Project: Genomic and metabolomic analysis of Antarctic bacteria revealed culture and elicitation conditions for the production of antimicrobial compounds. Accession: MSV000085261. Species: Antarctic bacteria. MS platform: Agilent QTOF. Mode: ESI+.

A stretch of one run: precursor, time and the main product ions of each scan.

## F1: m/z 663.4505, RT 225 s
           m/z  интенсивность
        57.071          0.178
       251.049          0.051
       327.075          0.090
       383.138          0.231
       384.137          0.082
       439.203          0.418
       440.208          0.111
       441.206          0.055
       495.262          1.000
       496.268          0.411
       497.270          0.069
       551.330          0.150
       552.326          0.082
       608.382          0.035

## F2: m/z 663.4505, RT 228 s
           m/z  интенсивность
        57.070          0.320
       176.125          0.052
       327.080          0.046
       328.067          0.095
       383.142          0.277
       439.201          0.643
       440.212          0.246
       495.263          1.000
       496.265          0.538
       497.272          0.146
       497.301          0.073
       551.336          0.191
       552.323          0.085
       608.386          0.124

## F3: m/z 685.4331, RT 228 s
           m/z  интенсивность
       671.482          0.021
       685.427          1.000

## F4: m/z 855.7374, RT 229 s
           m/z  интенсивность
       851.394          0.006
       851.878          0.006
       855.740          1.000

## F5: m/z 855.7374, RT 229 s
           m/z  интенсивность
       168.799          0.011
       667.777          0.005
       850.497          0.005
       851.233          0.005
       852.649          0.006
       855.742          1.000

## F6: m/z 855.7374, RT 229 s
           m/z  интенсивность
       165.159          0.014
       183.171          0.017
       582.532          0.005
       800.533          0.009
       851.260          0.009
       852.949          0.008
       853.479          0.008
       855.738          1.000

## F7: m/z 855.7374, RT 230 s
           m/z  интенсивность
       850.478          0.006
       855.739          1.000

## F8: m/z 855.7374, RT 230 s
           m/z  интенсивность
       722.675          0.011
       850.104          0.010
       850.406          0.007
       853.264          0.023
       855.739          1.000

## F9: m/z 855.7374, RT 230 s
           m/z  интенсивность
       121.071          0.012
       207.030          0.011
       434.433          0.010
       499.265          0.020
       629.432          0.010
       693.751          0.007
       855.739          1.000

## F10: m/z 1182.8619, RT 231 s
           m/z  интенсивность
       685.850          0.013
      1175.836          0.006
      1176.049          0.007
      1176.084          0.017
      1176.445          0.006
      1179.051          0.007
      1180.524          0.011
      1182.869          1.000

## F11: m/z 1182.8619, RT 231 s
           m/z  интенсивность
       362.200          0.030
       502.310          0.037
       580.389          0.014
       691.394          0.008
       760.464          0.009
      1003.832          0.009
      1106.856          0.014
      1115.377          0.019
      1175.954          0.008
      1176.132          0.018
      1176.710          0.007
      1180.199          0.016
      1182.868          1.000

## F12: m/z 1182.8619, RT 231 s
           m/z  интенсивность
       230.017          0.030
       351.028          0.060
       354.218          0.019
       408.212          0.044
       433.086          0.032
       529.277          0.053
       647.368          0.018
       806.419          0.019
       900.524          0.031
      1004.792          0.028
      1025.742          0.031
      1078.772          0.022
      1164.857          0.030
      1182.865          1.000
